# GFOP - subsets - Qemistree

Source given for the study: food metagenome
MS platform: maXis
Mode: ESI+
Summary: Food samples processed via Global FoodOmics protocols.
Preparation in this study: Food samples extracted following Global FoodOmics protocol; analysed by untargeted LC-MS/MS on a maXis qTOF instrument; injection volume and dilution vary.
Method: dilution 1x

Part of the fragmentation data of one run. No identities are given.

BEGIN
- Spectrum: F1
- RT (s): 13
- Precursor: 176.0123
|ProductMz|relative abundance|
|---:|---:|
|60.0580|37|
|70.0659|1000|
|71.0504|30|
|71.0694|42|
|82.0139|21|
|84.0781|32|
|88.0757|37|
|97.0762|22|
|98.0614|30|
|112.0863|43|
|114.1026|21|
|115.0836|31|
|116.0696|194|
|116.9865|25|
|118.9219|61|
|125.9936|39|
|129.0000|23|
|130.0969|344|
|131.0981|22|
|136.9304|52|
|138.0002|44|
|138.9626|30|
|138.9991|23|
|150.0056|21|
|154.9406|47|
|156.9781|37|
|158.0914|82|
|172.9522|25|
END

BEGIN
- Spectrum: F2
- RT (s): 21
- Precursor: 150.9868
|ProductMz|relative abundance|
|---:|---:|
|93.0082|67|
|107.0344|58|
|110.0338|230|
|128.0471|81|
|134.0459|112|
|135.0293|1000|
|136.0314|85|
END

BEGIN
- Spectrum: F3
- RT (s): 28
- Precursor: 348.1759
|ProductMz|relative abundance|
|---:|---:|
|86.0959|176|
|126.0648|44|
|129.1015|84|
|130.0497|39|
|139.0873|38|
|142.1205|49|
|144.1003|37|
|146.0618|58|
|148.0588|87|
|154.0479|52|
|156.1367|111|
|158.1159|1000|
|159.1187|60|
|168.0422|59|
|171.1465|49|
|173.1303|71|
|174.0401|38|
|175.1157|49|
|187.1419|131|
|200.0515|60|
|202.1412|88|
|204.1223|355|
|216.0917|44|
|217.0786|49|
|235.0954|70|
|267.1345|36|
|288.2024|69|
|303.1072|37|
END

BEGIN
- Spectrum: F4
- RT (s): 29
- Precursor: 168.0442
|ProductMz|relative abundance|
|---:|---:|
|79.0543|57|
|91.0534|81|
|93.0696|32|
|102.0450|21|
|103.0536|806|
|104.0568|107|
|105.0435|22|
|107.0472|23|
|118.0665|20|
|120.0796|1000|
|121.0822|130|
END

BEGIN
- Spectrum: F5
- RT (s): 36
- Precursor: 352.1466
|ProductMz|relative abundance|
|---:|---:|
|70.0663|48|
|74.0067|34|
|84.0448|62|
|87.0782|30|
|112.0225|41|
|112.0865|62|
|115.0839|59|
|120.0770|36|
|122.0077|149|
|130.0478|259|
|130.0965|32|
|131.0471|65|
|155.1190|37|
|158.0909|48|
|173.0839|37|
|175.0533|58|
|175.1166|222|
|177.0319|322|
|189.0812|39|
|191.0845|32|
|195.1094|45|
|208.0061|75|
|217.0363|35|
|217.0735|1000|
|218.0762|112|
|219.0709|64|
|254.1604|42|
|352.1438|31|
END

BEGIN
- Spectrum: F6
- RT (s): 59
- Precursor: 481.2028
|ProductMz|relative abundance|
|---:|---:|
|216.0596|48|
|259.1150|131|
|277.1274|1000|
|278.1285|83|
|284.1184|61|
|302.1242|277|
|303.1275|83|
|319.1511|972|
|320.1530|160|
|481.1982|147|
END

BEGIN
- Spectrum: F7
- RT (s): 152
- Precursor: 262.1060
|ProductMz|relative abundance|
|---:|---:|
|103.0534|68|
|116.0697|34|
|118.0627|32|
|120.0796|288|
|121.0825|45|
|130.0638|1000|
|131.0497|54|
|131.0665|89|
|143.0710|42|
|144.0783|73|
|156.0818|47|
|158.0590|101|
|159.0639|32|
|160.0765|40|
END

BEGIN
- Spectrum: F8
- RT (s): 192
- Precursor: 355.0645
|ProductMz|relative abundance|
|---:|---:|
|71.9907|44|
|114.0371|1000|
|115.0392|59|
|116.0322|41|
|119.0521|106|
|178.0357|494|
|179.0353|36|
|180.0324|49|
END

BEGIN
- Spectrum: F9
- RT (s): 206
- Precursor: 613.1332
|ProductMz|relative abundance|
|---:|---:|
|85.0293|24|
|109.0292|37|
|127.0394|119|
|145.0499|78|
|159.0292|78|
|162.0376|1000|
|163.0405|118|
|164.0340|38|
|204.0449|55|
|231.0507|56|
|410.0939|102|
|411.0975|26|
END

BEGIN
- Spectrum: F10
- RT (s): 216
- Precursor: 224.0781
|ProductMz|relative abundance|
|---:|---:|
|71.9923|221|
|72.0815|56|
|89.0433|236|
|90.0021|51|
|98.0616|66|
|101.0428|49|
|114.0379|688|
|115.0396|48|
|119.0521|168|
|130.0667|77|
|132.0482|1000|
|133.0526|64|
|134.0442|47|
|160.0798|97|
|178.0364|103|
END

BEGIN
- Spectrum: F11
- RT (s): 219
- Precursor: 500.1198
|ProductMz|relative abundance|
|---:|---:|
|130.0652|24|
|159.0683|108|
|160.0215|877|
|161.0277|133|
|162.0189|43|
|175.1179|20|
|177.0240|24|
|177.0565|35|
|192.0478|1000|
|193.0519|139|
|194.0476|39|
|207.0665|30|
|213.1220|26|
|364.1477|48|
END

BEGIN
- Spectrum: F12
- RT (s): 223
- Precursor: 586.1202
|ProductMz|relative abundance|
|---:|---:|
|127.0381|30|
|145.0502|24|
|159.0325|33|
|159.0697|40|
|160.0216|415|
|161.0263|52|
|192.0489|1000|
|193.0505|118|
|194.0455|35|
END

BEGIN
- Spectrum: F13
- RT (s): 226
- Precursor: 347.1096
|ProductMz|relative abundance|
|---:|---:|
|120.0812|192|
|122.0596|48|
|139.0844|369|
|185.1668|38|
|191.1171|38|
|196.0944|66|
|197.1020|45|
|203.0307|37|
|217.0466|95|
|229.0934|38|
|237.1195|40|
|267.1346|47|
|347.1088|1000|
END

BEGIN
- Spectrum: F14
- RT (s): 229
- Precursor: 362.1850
|ProductMz|relative abundance|
|---:|---:|
|70.0675|45|
|73.0655|83|
|100.0877|313|
|101.0945|120|
|114.1026|223|
|126.1057|46|
|133.0851|167|
|143.0369|94|
|144.0417|129|
|159.0316|238|
|160.0745|137|
|174.0557|1000|
|175.0567|190|
|177.0445|205|
|215.1170|81|
|331.1656|89|
|362.1814|74|
END

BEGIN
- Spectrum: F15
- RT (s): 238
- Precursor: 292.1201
|ProductMz|relative abundance|
|---:|---:|
|115.0553|52|
|116.0564|36|
|117.0585|251|
|118.0608|36|
|120.0800|38|
|128.0502|148|
|129.0585|164|
|130.0652|444|
|131.0671|70|
|132.0427|60|
|142.0662|114|
|143.0706|56|
|145.0520|581|
|146.0578|116|
|148.0728|36|
|158.0613|220|
|159.0681|72|
|160.0763|1000|
|161.0806|117|
|167.0771|50|
|168.0804|42|
|169.0867|45|
|171.0686|39|
|172.0762|53|
|184.0755|39|
|188.0707|36|
|196.0743|45|
|212.0717|41|
END

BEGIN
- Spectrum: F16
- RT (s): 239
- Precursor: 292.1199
|ProductMz|relative abundance|
|---:|---:|
|115.0551|34|
|117.0573|205|
|118.0628|55|
|128.0497|183|
|129.0571|133|
|130.0656|400|
|131.0682|25|
|132.0819|28|
|133.0511|27|
|142.0672|50|
|143.0721|44|
|145.0519|633|
|146.0586|115|
|148.0763|53|
|154.0651|36|
|155.0695|29|
|158.0605|217|
|159.0694|63|
|160.0765|1000|
|161.0809|93|
|167.0674|28|
|168.0811|35|
|170.0591|55|
|171.0667|77|
|172.0757|27|
|183.0673|25|
|196.0786|33|
|212.0743|33|
END

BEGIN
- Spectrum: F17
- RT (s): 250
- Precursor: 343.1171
|ProductMz|relative abundance|
|---:|---:|
|71.9920|57|
|103.0549|43|
|107.0507|27|
|114.0372|364|
|119.0531|72|
|120.0809|1000|
|121.0850|67|
|131.0534|42|
|149.0611|76|
|162.0381|37|
|166.0857|199|
|178.0381|47|
|233.1106|53|
|259.0920|41|
|261.1063|48|
|279.1167|70|
END

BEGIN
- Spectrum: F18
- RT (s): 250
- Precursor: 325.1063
|ProductMz|relative abundance|
|---:|---:|
|114.0375|268|
|145.0760|36|
|162.0385|52|
|170.0502|135|
|174.1278|37|
|191.0896|125|
|192.0923|33|
|206.1021|81|
|207.0605|27|
|233.1115|785|
|234.1146|55|
|235.1067|28|
|261.1060|1000|
|262.1082|143|
|263.1042|30|
END

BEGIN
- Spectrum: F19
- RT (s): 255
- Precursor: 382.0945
|ProductMz|relative abundance|
|---:|---:|
|98.9755|148|
|114.0387|169|
|118.0647|72|
|130.0662|66|
|131.0543|63|
|145.0289|370|
|146.0590|232|
|147.0431|68|
|149.0587|62|
|158.9964|88|
|159.0932|120|
|160.0773|183|
|171.0602|64|
|175.0396|255|
|177.0058|83|
|177.0547|576|
|178.0580|133|
|188.0717|1000|
|189.0751|134|
|201.0087|255|
|203.0225|81|
|205.0961|81|
|207.0644|236|
|219.0185|297|
|237.0280|488|
|255.0397|72|
|261.0292|87|
|279.0399|126|
END

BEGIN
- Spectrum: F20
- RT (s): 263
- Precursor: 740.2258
|ProductMz|relative abundance|
|---:|---:|
|109.0298|30|
|207.0653|112|
|299.0566|1000|
|300.0604|278|
|301.0635|26|
|416.1162|747|
|417.1178|174|
|461.1096|201|
|462.1121|62|
|578.1713|454|
|579.1788|127|
|580.1801|35|
END

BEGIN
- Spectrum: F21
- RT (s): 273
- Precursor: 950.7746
|ProductMz|relative abundance|
|---:|---:|
|160.0762|53|
|175.0363|55|
|177.0524|147|
|207.0662|705|
|208.0698|79|
|339.1131|76|
|351.1112|151|
|369.1217|317|
|729.2086|1000|
|730.2116|257|
|731.2161|51|
|759.2198|242|
|760.2231|73|
END

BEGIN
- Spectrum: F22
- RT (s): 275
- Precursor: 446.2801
|ProductMz|relative abundance|
|---:|---:|
|136.0618|1000|
|137.0651|41|
|444.2638|385|
END

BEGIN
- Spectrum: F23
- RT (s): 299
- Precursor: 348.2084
|ProductMz|relative abundance|
|---:|---:|
|81.0708|386|
|93.0710|160|
|95.0868|139|
|105.0705|141|
|107.0854|272|
|109.1018|192|
|119.0851|226|
|121.1014|159|
|125.0971|159|
|133.1015|239|
|135.1170|174|
|147.1156|161|
|149.0969|142|
|149.1319|296|
|159.1169|138|
|195.1367|263|
|229.0749|164|
|231.0916|218|
|247.0866|215|
|251.0969|254|
|255.0932|174|
|259.1208|205|
|269.1073|957|
|273.1010|174|
|275.2028|348|
|287.1186|1000|
|288.1234|142|
|331.1602|355|
END

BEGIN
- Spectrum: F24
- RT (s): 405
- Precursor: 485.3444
|ProductMz|relative abundance|
|---:|---:|
|101.0414|55|
|119.0525|43|
|137.0718|255|
|139.0866|618|
|140.0907|73|
|141.1033|88|
|162.0576|55|
|185.0735|158|
|203.0844|196|
|280.2706|47|
|306.2824|65|
|324.2903|291|
|325.2990|122|
|335.2729|45|
|349.2865|61|
|359.3080|134|
|375.3001|71|
|377.3193|514|
|378.3212|143|
|393.3122|46|
|419.3291|142|
|420.3307|63|
|421.3449|1000|
|422.3484|260|
|423.3050|59|
|423.3548|65|
|441.3218|78|
|485.3430|627|
END

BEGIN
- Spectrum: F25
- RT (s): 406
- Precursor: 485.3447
|ProductMz|relative abundance|
|---:|---:|
|97.0440|42|
|98.0610|47|
|101.0413|61|
|110.0574|48|
|119.0517|45|
|137.0701|154|
|139.0867|535|
|140.0916|53|
|141.1008|108|
|162.0600|80|
|167.1158|47|
|185.0752|101|
|203.0859|208|
|204.0929|47|
|324.2928|188|
|325.2944|67|
|359.3074|103|
|375.3015|108|
|377.3198|417|
|378.3235|151|
|393.3212|44|
|419.3294|74|
|420.3364|64|
|421.3456|1000|
|422.3486|309|
|441.3224|82|
|467.3306|54|
|485.3435|613|
END

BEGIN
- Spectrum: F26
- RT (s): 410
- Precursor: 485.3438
|ProductMz|relative abundance|
|---:|---:|
|98.0605|48|
|101.0427|52|
|110.0602|116|
|119.0539|64|
|137.0708|287|
|139.0866|800|
|140.0911|82|
|141.1016|84|
|162.0585|86|
|185.0752|134|
|203.0849|311|
|262.2542|68|
|280.2648|73|
|306.2807|63|
|324.2906|421|
|325.2946|94|
|359.3073|161|
|375.3026|107|
|377.3183|718|
|378.3225|200|
|393.3152|46|
|419.3291|158|
|421.3452|1000|
|422.3490|398|
|441.3192|79|
|467.3305|86|
|468.3362|46|
|485.3435|846|
END

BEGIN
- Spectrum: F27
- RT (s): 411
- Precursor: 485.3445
|ProductMz|relative abundance|
|---:|---:|
|110.0607|82|
|137.0713|268|
|139.0865|810|
|140.0903|94|
|141.1026|109|
|162.0568|83|
|169.0973|42|
|185.0746|122|
|203.0843|319|
|262.2565|46|
|280.2641|58|
|306.2807|81|
|324.2909|383|
|325.2926|81|
|335.2691|41|
|349.2861|51|
|359.3096|139|
|375.3053|111|
|377.3174|630|
|378.3213|155|
|379.2957|58|
|419.3293|152|
|421.3448|1000|
|422.3479|264|
|423.3060|46|
|423.3487|60|
|441.3181|78|
|485.3446|674|
END

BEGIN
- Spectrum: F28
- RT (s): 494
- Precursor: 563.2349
|ProductMz|relative abundance|
|---:|---:|
|282.2779|121|
|310.3137|137|
|327.3372|46|
|461.1954|61|
|462.2137|82|
|463.2032|74|
|475.1829|61|
|489.2281|84|
|490.2048|329|
|491.2086|217|
|492.2346|48|
|501.2340|45|
|504.2127|87|
|507.2384|146|
|517.2266|908|
|518.2299|252|
|519.2375|61|
|535.2354|870|
|536.2388|358|
|537.2469|55|
|563.2335|1000|
END

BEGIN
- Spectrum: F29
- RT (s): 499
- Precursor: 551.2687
|ProductMz|relative abundance|
|---:|---:|
|421.2407|33|
|422.2514|29|
|433.2014|29|
|448.2271|21|
|449.2351|37|
|460.2311|25|
|461.2025|35|
|463.2163|30|
|493.2617|72|
|494.2668|41|
|521.2571|364|
|522.2609|109|
|523.2687|66|
|524.2745|22|
|533.2593|123|
|534.2633|54|
|549.2543|1000|
|551.2687|800|
END

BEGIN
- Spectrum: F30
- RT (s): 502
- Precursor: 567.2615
|ProductMz|relative abundance|
|---:|---:|
|281.2963|41|
|282.2783|95|
|283.2842|41|
|310.3110|158|
|311.3179|35|
|327.3382|52|
|421.2092|32|
|450.2481|50|
|476.2235|35|
|495.2742|41|
|521.2556|40|
|523.2722|258|
|524.2729|103|
|525.2780|35|
|538.2599|55|
|539.2661|103|
|540.2632|32|
|549.2554|252|
|550.2473|61|
|567.2637|1000|
END

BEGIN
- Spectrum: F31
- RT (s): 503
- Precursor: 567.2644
|ProductMz|relative abundance|
|---:|---:|
|282.2802|187|
|283.2809|57|
|310.3130|328|
|311.3099|57|
|327.3407|124|
|450.2380|66|
|465.2313|56|
|495.2772|57|
|521.2526|54|
|523.2292|59|
|523.2712|319|
|524.2787|143|
|538.2638|128|
|539.2703|160|
|549.2533|220|
|550.2594|100|
|567.2646|1000|
END

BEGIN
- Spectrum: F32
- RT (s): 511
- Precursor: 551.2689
|ProductMz|relative abundance|
|---:|---:|
|421.2346|11|
|435.2147|13|
|446.2104|11|
|449.1953|11|
|449.2317|19|
|450.2432|15|
|460.2284|58|
|461.2350|42|
|462.2438|13|
|463.2153|29|
|465.2163|10|
|476.2571|14|
|477.2718|25|
|478.2378|10|
|493.2640|11|
|494.2692|12|
|495.2642|12|
|522.2230|17|
|522.2620|11|
|523.2722|56|
|524.2817|19|
|525.2754|12|
|533.2588|435|
|534.2623|157|
|535.2694|28|
|536.2579|19|
|549.2532|20|
|551.2684|1000|
END

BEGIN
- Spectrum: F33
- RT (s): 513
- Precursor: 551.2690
|ProductMz|relative abundance|
|---:|---:|
|460.2253|75|
|461.2284|52|
|463.2168|51|
|521.2607|58|
|523.2764|72|
|533.2560|424|
|534.2574|165|
|535.2667|106|
|549.2466|122|
|551.2686|1000|
END

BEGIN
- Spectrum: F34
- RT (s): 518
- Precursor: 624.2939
|ProductMz|relative abundance|
|---:|---:|
|475.9971|21|
|477.9902|37|
|540.0093|102|
|558.0206|36|
|622.0333|1000|
END

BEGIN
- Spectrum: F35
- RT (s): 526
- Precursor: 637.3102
|ProductMz|relative abundance|
|---:|---:|
|147.1175|84|
|239.0471|47|
|295.1110|32|
|337.0246|214|
|338.0243|31|
|393.0882|379|
|394.0890|64|
|449.1556|22|
|469.1179|45|
|525.1816|289|
|526.1852|110|
|581.2476|1000|
|582.2498|314|
|583.2517|49|
|637.3093|337|
END

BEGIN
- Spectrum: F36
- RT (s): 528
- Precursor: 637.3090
|ProductMz|relative abundance|
|---:|---:|
|239.0457|66|
|295.1119|59|
|337.0255|307|
|338.0253|43|
|393.0897|322|
|394.0880|49|
|469.1239|84|
|525.1857|297|
|526.1855|49|
|581.2471|1000|
|582.2493|327|
|583.2498|60|
|637.3132|261|
END

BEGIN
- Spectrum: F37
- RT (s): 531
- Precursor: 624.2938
|ProductMz|relative abundance|
|---:|---:|
|393.9734|25|
|455.9902|27|
|475.9960|28|
|477.9905|43|
|531.2424|41|
|540.0098|125|
|550.2603|27|
|551.2683|25|
|558.0186|44|
|559.2365|36|
|605.2803|57|
|606.2827|21|
|622.0327|1000|
|624.2939|84|
END

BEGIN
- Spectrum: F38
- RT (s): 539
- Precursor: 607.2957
|ProductMz|relative abundance|
|---:|---:|
|434.2488|6|
|447.2171|7|
|460.2298|11|
|461.2343|14|
|462.2415|8|
|505.2291|7|
|519.2465|8|
|533.2581|123|
|534.2593|44|
|535.2733|87|
|536.2775|33|
|537.2767|6|
|561.2473|7|
|578.2542|8|
|579.3021|6|
|607.2958|1000|
END

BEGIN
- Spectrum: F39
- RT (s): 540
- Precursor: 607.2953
|ProductMz|relative abundance|
|---:|---:|
|431.1925|7|
|447.2184|17|
|459.2159|11|
|460.2295|20|
|461.2320|28|
|462.2420|20|
|476.2599|10|
|489.2702|8|
|505.2281|14|
|506.2612|9|
|519.2382|16|
|520.2471|8|
|533.2572|220|
|534.2613|76|
|535.2741|112|
|536.2789|51|
|537.2783|14|
|578.2581|12|
|579.3057|12|
|607.2953|1000|
END

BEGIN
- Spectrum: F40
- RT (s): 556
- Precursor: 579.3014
|ProductMz|relative abundance|
|---:|---:|
|460.2372|24|
|461.2346|60|
|463.2116|25|
|523.2758|19|
|523.3160|28|
|524.3212|24|
|533.2614|25|
|534.2621|31|
|551.2681|50|
|561.2903|426|
|562.2894|148|
|563.2952|39|
|564.2768|19|
|579.3002|1000|
END

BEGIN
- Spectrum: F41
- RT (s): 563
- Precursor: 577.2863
|ProductMz|relative abundance|
|---:|---:|
|461.2360|95|
|462.2368|56|
|475.2149|68|
|521.2552|57|
|531.2468|44|
|533.2465|47|
|534.2618|45|
|549.2881|172|
|550.2783|80|
|561.2905|1000|
|562.2917|271|
|563.2977|54|
|577.2855|748|
END

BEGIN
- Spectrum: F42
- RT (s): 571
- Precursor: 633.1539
|ProductMz|relative abundance|
|---:|---:|
|149.0441|22|
|167.0522|21|
|223.0610|90|
|224.0653|40|
|225.0611|64|
|227.0378|37|
|283.0526|29|
|285.0091|28|
|286.0110|31|
|287.0045|27|
|299.0667|66|
|300.0605|47|
|301.0619|109|
|302.0638|25|
|355.0672|83|
|355.1033|30|
|356.0697|111|
|357.0682|221|
|358.0678|55|
|359.0240|27|
|359.0630|22|
|360.0308|24|
|361.0258|54|
|371.1007|32|
|373.0901|27|
|633.1535|1000|
END

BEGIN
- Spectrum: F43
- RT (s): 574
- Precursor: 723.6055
|ProductMz|relative abundance|
|---:|---:|
|723.4787|6|
|723.6056|1000|
END

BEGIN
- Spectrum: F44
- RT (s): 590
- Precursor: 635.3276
|ProductMz|relative abundance|
|---:|---:|
|459.2201|21|
|460.2251|21|
|461.2303|31|
|533.2622|15|
|535.2770|17|
|561.2897|228|
|562.2916|107|
|563.3054|82|
|564.3099|34|
|589.2772|34|
|607.2932|57|
|633.4518|13|
|635.3265|1000|
END

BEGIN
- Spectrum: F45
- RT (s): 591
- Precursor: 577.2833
|ProductMz|relative abundance|
|---:|---:|
|421.2369|45|
|422.2395|45|
|476.2266|127|
|477.2249|66|
|478.2202|28|
|503.2442|579|
|504.2482|187|
|549.2889|1000|
|550.2914|396|
|551.2949|72|
|552.2971|31|
|577.2836|424|
END

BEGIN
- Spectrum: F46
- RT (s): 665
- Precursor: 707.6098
|ProductMz|relative abundance|
|---:|---:|
|203.0520|6|
|705.5947|74|
|707.6091|1000|
END

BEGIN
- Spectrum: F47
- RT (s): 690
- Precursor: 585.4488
|ProductMz|relative abundance|
|---:|---:|
|123.0436|52|
|529.3912|81|
|585.4502|1000|
END

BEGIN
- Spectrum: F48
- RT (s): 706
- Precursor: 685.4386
|ProductMz|relative abundance|
|---:|---:|
|685.4386|1000|
END

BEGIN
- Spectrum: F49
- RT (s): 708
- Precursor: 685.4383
|ProductMz|relative abundance|
|---:|---:|
|685.4390|1000|
END

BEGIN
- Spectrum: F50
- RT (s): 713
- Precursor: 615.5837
|ProductMz|relative abundance|
|---:|---:|
|613.5594|39|
|615.5831|1000|
END

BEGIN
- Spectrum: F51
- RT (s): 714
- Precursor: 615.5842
|ProductMz|relative abundance|
|---:|---:|
|613.5536|29|
|615.5817|1000|
END
